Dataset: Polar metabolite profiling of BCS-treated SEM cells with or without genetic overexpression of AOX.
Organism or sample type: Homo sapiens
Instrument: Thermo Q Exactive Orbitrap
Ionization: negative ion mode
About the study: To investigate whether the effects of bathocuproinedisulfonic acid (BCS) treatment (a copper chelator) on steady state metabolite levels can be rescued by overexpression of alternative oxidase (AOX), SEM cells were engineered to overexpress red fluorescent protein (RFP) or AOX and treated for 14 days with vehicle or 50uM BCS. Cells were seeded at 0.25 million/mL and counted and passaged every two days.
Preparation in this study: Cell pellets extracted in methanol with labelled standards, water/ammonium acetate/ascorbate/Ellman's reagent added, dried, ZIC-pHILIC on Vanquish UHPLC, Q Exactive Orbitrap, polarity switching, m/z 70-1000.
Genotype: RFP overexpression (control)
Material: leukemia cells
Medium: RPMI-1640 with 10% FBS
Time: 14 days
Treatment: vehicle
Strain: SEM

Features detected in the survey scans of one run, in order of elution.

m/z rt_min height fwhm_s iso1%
215.056 7.13 6.9e4 6 -
227.092 7.13 6.6e4 9 -
289.055 7.13 6.4e4 5 -
388.970 7.13 5.9e4 9 -
364.954 7.15 3.5e5 10 -
333.046 7.15 1.2e5 9 -
752.977 7.15 1.0e6 9 38
142.015 7.15 4.3e5 10 -
171.066 7.15 2.7e5 54 -
157.025 7.15 2.2e5 9 -
189.040 7.15 2.2e5 9 -
126.020 7.15 2.2e5 10 -
744.988 7.15 2.0e5 6 -
113.036 7.15 1.3e5 12 -
151.051 7.15 1.1e5 9 -
154.996 7.15 9.2e4 7 -
389.052 7.15 8.8e4 10 -
179.035 7.15 8.7e4 6 -
345.023 7.15 7.7e4 9 -
402.946 7.15 7.2e4 8 -
201.088 7.15 6.7e4 7 -
274.057 7.15 6.6e4 12 -
571.017 7.15 6.6e4 6 -
324.065 7.15 6.4e4 9 -
135.056 7.15 5.9e4 7 -
259.046 7.15 5.4e4 5 -
273.072 7.17 1.5e5 9 -
120.999 7.18 9.6e5 6 -
565.005 7.18 7.1e5 6 25
593.959 7.18 6.9e5 9 24
177.040 7.18 6.3e5 82 -
518.963 7.18 5.2e5 9 21
291.008 7.18 3.9e5 8 -
153.067 7.18 3.6e5 10 -
292.011 7.18 3.3e5 9 -
122.007 7.18 3.1e5 10 -
91.249 7.18 2.8e5 10 -
187.025 7.18 2.3e5 10 -
127.004 7.18 2.3e5 10 -
319.048 7.18 2.2e5 7 -
381.969 7.18 2.1e5 9 -
334.990 7.18 1.9e5 10 -
373.022 7.18 1.8e5 15 -
564.009 7.18 1.6e5 6 -
493.063 7.18 1.6e5 9 -
232.006 7.18 1.6e5 9 -
280.069 7.18 1.6e5 8 -
127.076 7.18 1.3e5 62 -
275.021 7.18 1.2e5 6 -
389.016 7.18 1.2e5 7 -
201.982 7.18 1.1e5 31 -
109.041 7.18 1.0e5 10 -
241.035 7.18 1.0e5 7 -
159.030 7.18 9.5e4 13 -
303.045 7.18 8.3e4 34 -
387.976 7.18 8.1e4 10 -
229.083 7.18 7.3e4 9 -
215.838 7.18 7.2e4 9 -
201.077 7.18 6.2e4 6 -
244.007 7.18 6.1e4 9 -
102.028 7.18 6.0e4 6 -
660.993 7.18 5.5e4 6 -
318.051 7.18 5.4e4 5 -
296.476 7.20 1.4e5 7 -
533.984 7.20 9.4e4 10 55
197.031 7.20 5.0e5 9 -
115.004 7.20 4.6e5 12 -
203.020 7.20 3.2e5 9 -
165.067 7.20 2.4e5 10 -
579.001 7.20 1.9e5 10 35
270.101 7.20 1.8e5 7 -
318.932 7.20 1.8e5 10 -
201.113 7.20 1.7e5 37 -
298.003 7.20 1.2e5 9 -
74.025 7.20 1.1e5 10 -
291.036 7.20 9.1e4 6 -
304.067 7.20 8.6e4 6 -
197.045 7.20 8.5e4 9 -
149.045 7.20 7.8e4 9 -
183.077 7.20 7.3e4 9 -
129.059 7.20 6.8e4 9 -
465.100 7.20 6.5e4 11 -
287.041 7.20 6.1e4 16 -
313.105 7.20 6.1e4 9 -
344.040 7.20 5.6e4 7 -
586.992 7.22 3.8e5 3 22
294.993 7.22 3.1e5 15 -
406.993 7.22 2.2e5 5 -
423.060 7.22 1.5e5 11 -
502.981 7.22 1.3e5 6 -
389.819 7.22 5.4e4 7 -
152.996 7.23 9.4e5 9 -
241.020 7.23 8.4e5 7 -
126.905 7.23 7.3e5 12 -
150.002 7.23 6.5e5 10 -
151.026 7.23 1.7e5 9 -
431.094 7.23 1.7e5 10 -
425.003 7.23 1.7e5 8 -
410.047 7.23 1.5e5 12 -
275.041 7.23 1.4e5 10 -
274.481 7.23 1.4e5 9 -
159.997 7.23 1.3e5 6 -
275.980 7.23 1.2e5 6 -
387.821 7.23 1.1e5 10 -
152.035 7.23 8.4e4 31 -
407.028 7.23 7.9e4 5 -
485.077 7.23 6.9e4 7 -
94.980 7.25 7.2e5 6 -
245.039 7.25 4.1e5 10 11
219.015 7.25 1.3e5 24 -
228.013 7.25 8.2e4 11 -
421.003 7.25 7.4e4 7 -
183.012 7.25 7.2e4 12 -
227.092 7.25 6.1e4 6 -
199.170 7.28 6.2e5 143 -
405.028 7.28 5.0e5 6 13
124.023 7.28 4.5e5 60 -
187.098 7.28 3.5e5 25 16
185.118 7.28 1.4e5 116 -
305.052 7.28 1.0e5 14 -
177.092 7.28 1.0e5 63 -
367.006 7.28 9.8e4 12 -
507.035 7.28 9.4e4 9 -
525.045 7.28 8.9e4 13 -
334.995 7.28 8.6e4 12 -
281.028 7.28 7.9e4 9 -
221.082 7.28 7.1e4 7 -
402.107 7.28 6.5e4 7 -
549.025 7.28 6.3e4 32 -
319.987 7.28 6.2e4 7 -
691.184 7.28 6.1e4 4 -
619.039 7.28 5.9e4 4 -
278.013 7.28 5.4e4 9 -
259.985 7.30 3.2e5 5 -
258.985 7.30 3.1e5 8 -
395.020 7.30 9.1e4 6 -
334.975 7.30 6.4e4 33 -
398.959 7.30 5.6e4 6 -
265.056 7.30 2.1e5 11 14
343.029 7.30 1.7e5 8 -
164.989 7.30 1.5e5 18 -
98.025 7.30 1.4e5 88 -
135.945 7.30 1.3e5 60 -
217.016 7.30 1.2e5 12 -
293.997 7.30 8.8e4 15 -
183.000 7.30 7.4e4 16 -
387.018 7.30 5.4e4 16 -
228.051 7.30 5.4e4 4 -
120.070 7.33 9.6e5 13 -
380.986 7.33 6.1e5 27 16
249.150 7.33 1.3e5 53 -
255.062 7.33 1.0e5 9 -
423.039 7.33 1.0e5 6 -
135.045 7.33 8.3e4 48 -
138.002 7.35 9.0e5 28 -
136.040 7.35 2.6e5 138 -
151.061 7.35 2.4e5 13 -
170.008 7.35 2.0e5 54 -
460.078 7.35 1.9e5 18 -
379.978 7.35 1.6e5 24 -
215.020 7.35 1.5e5 10 -
131.071 7.35 8.6e4 54 -
200.174 7.35 8.3e4 57 -
96.009 7.35 7.9e4 44 -
125.024 7.35 5.4e4 12 -
303.036 7.37 1.6e5 16 -
461.074 7.38 7.4e5 18 -
185.082 7.38 1.6e5 137 -
356.998 7.38 1.5e5 34 -
209.003 7.38 9.4e4 30 -
351.074 7.38 6.5e4 12 -
117.056 7.38 5.7e4 7 -
287.058 7.38 5.5e4 16 -
123.015 7.40 9.8e5 42 -
171.030 7.40 8.4e5 26 -
166.054 7.40 3.5e5 50 -
169.000 7.40 1.8e5 33 -
113.024 7.40 1.2e5 60 -
183.988 7.40 9.0e4 24 -
99.045 7.40 8.1e4 48 -
269.212 7.40 7.5e4 47 -
355.052 7.42 1.3e5 11 -
259.985 7.43 3.3e5 3 -
258.985 7.43 3.0e5 3 -
259.977 7.43 2.2e5 4 -
229.986 7.43 1.7e5 3 -
95.980 7.43 1.6e5 53 -
254.015 7.43 1.4e5 29 -
531.116 7.43 1.2e5 12 -
144.111 7.43 1.0e5 45 -
141.092 7.43 9.8e4 63 -
199.098 7.43 9.3e4 48 -
155.071 7.43 8.3e4 54 -
111.045 7.43 6.7e4 12 -
263.066 7.43 6.7e4 16 -
275.980 7.43 6.6e4 3 -
168.984 7.43 6.6e4 33 -
303.975 7.43 6.1e4 4 -
115.076 7.45 8.8e5 141 -
80.965 7.45 7.4e5 16 -
479.085 7.45 2.7e5 17 -
453.088 7.45 1.4e5 12 -
166.040 7.45 9.4e4 50 -
207.034 7.45 8.7e4 24 -
155.108 7.45 7.0e4 23 -
478.099 7.45 5.8e4 17 -
213.150 7.45 5.7e4 48 -
234.158 7.45 5.4e4 24 -
211.134 7.45 5.4e4 16 -
143.108 7.48 1.1e6 124 -
112.988 7.48 5.8e5 8 -
305.032 7.48 2.2e5 15 14
375.074 7.48 1.3e5 10 -
487.094 7.48 1.3e5 15 -
213.186 7.48 1.2e5 60 -
149.046 7.48 1.1e5 23 -
108.004 7.48 1.0e5 38 -
135.971 7.48 9.6e4 47 -
323.043 7.48 9.2e4 11 -
320.043 7.48 6.3e4 9 -
509.033 7.48 6.1e4 26 -
406.044 7.50 4.6e5 24 -
168.009 7.50 2.3e5 36 -
476.085 7.50 2.1e5 14 -
372.971 7.50 2.1e5 50 -
458.902 7.50 2.0e5 29 -
189.091 7.50 1.9e5 12 -
462.078 7.50 1.6e5 13 -
197.996 7.50 1.2e5 47 -
460.900 7.50 9.1e4 30 32
118.014 7.50 7.9e4 50 -
469.084 7.50 7.8e4 18 -
198.060 7.50 7.1e4 21 -
304.036 7.50 6.8e4 14 -
170.028 7.50 6.4e4 33 -
475.089 7.50 5.9e4 15 -
424.054 7.52 1.2e5 31 -
71.014 7.53 3.1e5 35 -
347.026 7.53 3.0e5 33 -
207.023 7.53 8.1e4 48 -
212.075 7.53 8.0e4 14 -
221.030 7.53 7.9e4 23 -
207.015 7.53 6.4e4 6 -
527.043 7.55 8.3e4 26 -
297.047 7.55 4.5e5 48 15
220.179 7.55 4.1e5 52 -
74.991 7.55 1.8e5 45 -
405.048 7.55 1.4e5 21 -
371.066 7.55 1.4e5 50 29
197.977 7.55 1.3e5 18 -
163.061 7.55 1.1e5 68 -
72.993 7.55 1.1e5 51 -
118.041 7.55 1.1e5 54 -
398.058 7.55 9.2e4 21 -
191.011 7.55 7.2e4 27 -
130.998 7.55 6.3e4 21 -
313.004 7.55 6.3e4 38 -
129.014 7.55 5.8e4 14 -
425.057 7.57 1.3e5 14 -
261.149 7.57 9.1e4 50 -
390.049 7.58 2.2e5 57 -
205.160 7.58 1.2e5 51 -
291.008 7.58 1.1e5 18 -
93.001 7.58 7.3e4 42 -
443.013 7.58 6.3e4 22 -
187.061 7.58 6.2e4 20 -
423.069 7.58 6.2e4 15 -
625.951 7.60 6.5e4 9 -
395.019 7.60 5.5e4 6 -
426.937 7.60 1.5e5 6 -
784.154 7.60 1.3e5 11 48
229.986 7.60 1.2e5 8 -
170.993 7.60 1.1e5 15 -
249.170 7.60 7.7e4 48 -
124.018 7.60 6.2e4 32 -
116.072 7.60 5.6e4 14 -
405.060 7.60 5.4e4 15 -
183.103 7.63 9.7e4 48 -
172.958 7.63 9.2e4 41 -
112.988 7.65 6.2e5 11 -
323.062 7.65 2.4e5 27 17
162.041 7.65 2.1e5 35 -
330.047 7.65 1.6e5 25 -
200.986 7.65 8.1e4 50 -
116.080 7.65 6.7e4 51 -
173.118 7.65 6.7e4 47 -
227.129 7.65 5.8e4 9 -
134.046 7.65 5.7e4 9 -
466.989 7.65 5.6e4 33 -
136.033 7.65 5.4e4 9 -
87.009 7.68 1.1e6 54 -
321.046 7.68 1.6e5 32 -
381.079 7.68 6.4e4 17 -
159.103 7.68 6.4e4 50 -
193.072 7.70 1.6e5 12 -
152.981 7.70 6.9e4 36 -
241.145 7.70 6.3e4 43 -
354.961 7.70 5.4e4 12 -
229.986 7.73 2.9e5 3 -
151.040 7.73 2.8e5 59 -
274.000 7.73 2.2e5 3 18
122.991 7.73 1.8e5 60 -
350.976 7.73 1.6e5 3 -
201.040 7.73 1.6e5 41 -
416.947 7.73 1.1e5 3 -
159.066 7.73 1.1e5 66 -
586.993 7.73 1.0e5 4 28
625.952 7.73 1.0e5 5 -
260.992 7.73 9.3e4 5 -
163.113 7.73 7.2e4 42 -
584.976 7.73 7.0e4 6 -
276.987 7.73 6.8e4 4 -
189.052 7.73 6.6e4 36 -
275.980 7.73 6.3e4 5 -
75.009 7.75 8.8e5 63 -
243.051 7.75 1.4e5 26 -
185.112 7.75 1.2e5 56 -
161.046 7.75 8.1e4 51 -
342.045 7.75 6.1e4 24 -
112.999 7.75 6.1e4 18 -
382.063 7.77 3.1e5 23 -
223.028 7.78 2.5e5 49 -
239.060 7.78 2.1e5 58 -
129.030 7.78 9.9e4 47 -
366.997 7.78 9.0e4 24 -
93.019 7.78 7.8e4 50 -
426.071 7.80 1.5e5 24 -
235.170 7.80 1.3e5 36 6
86.025 7.80 1.2e5 29 -
149.010 7.80 8.9e4 50 -
505.064 7.82 9.9e4 21 -
397.080 7.82 5.5e4 13 -
270.946 7.83 1.1e6 10 7
409.043 7.83 8.8e5 50 -
365.993 7.83 8.3e5 24 9
401.057 7.83 4.4e5 50 16
408.060 7.83 3.5e5 32 -
364.052 7.83 2.2e5 24 -
427.054 7.83 1.8e5 33 -
379.069 7.83 1.8e5 21 -
408.047 7.83 1.7e5 50 -
259.046 7.83 1.6e5 40 -
422.004 7.83 1.5e5 36 -
390.982 7.83 1.3e5 32 -
404.044 7.83 1.3e5 21 -
197.978 7.83 1.2e5 27 -
419.988 7.83 1.1e5 20 -
78.919 7.83 1.0e5 9 -
127.040 7.83 9.6e4 38 -
325.998 7.83 8.9e4 14 -
379.015 7.83 7.4e4 19 -
399.041 7.83 6.8e4 23 -
341.975 7.83 6.5e4 18 -
126.020 7.83 5.6e4 9 -
118.030 7.83 5.6e4 8 -
407.064 7.85 8.6e4 23 -
143.108 7.85 9.9e5 8 -
80.917 7.85 1.3e5 12 -
185.987 7.85 1.2e5 56 -
419.068 7.85 1.1e5 38 27
386.034 7.85 8.2e4 16 -
151.997 7.85 7.6e4 18 -
117.056 7.85 7.1e4 15 -
155.108 7.85 6.8e4 21 -
218.031 7.88 2.8e5 47 -
179.056 7.88 1.4e5 20 -
578.931 7.88 9.4e4 9 22
297.883 7.88 8.6e4 6 -
183.012 7.88 6.8e4 30 -
131.024 7.88 6.0e4 29 -
464.991 7.88 5.9e4 23 -
423.070 7.88 5.8e4 12 -
254.933 7.88 5.8e4 8 -
76.970 7.91 3.2e5 51 -
381.031 7.91 2.9e5 42 -
253.093 7.91 7.0e4 11 -
81.046 7.91 5.7e4 35 -
92.022 7.93 1.2e5 48 -
211.134 7.93 5.5e4 9 -
93.034 7.96 2.1e5 50 -
327.047 7.96 1.7e5 8 -
376.050 7.96 1.7e5 21 -
379.033 7.96 1.0e5 12 -
96.977 7.96 1.0e5 48 -
433.080 7.96 8.3e4 14 -
133.087 7.96 7.1e4 27 -
255.062 7.96 5.5e4 8 -
351.074 7.98 1.2e5 12 -
143.108 7.98 7.7e5 18 -
380.065 7.98 5.2e5 15 11
477.069 7.98 1.5e5 14 22
247.994 7.98 1.4e5 12 -
395.065 7.98 1.0e5 9 -
344.977 7.98 8.2e4 10 -
207.015 7.98 7.2e4 29 -
100.040 7.98 6.0e4 23 -
380.052 8.00 4.6e5 15 -
362.041 8.01 9.4e5 17 -
287.052 8.01 6.5e5 11 12
71.014 8.01 3.3e5 8 -
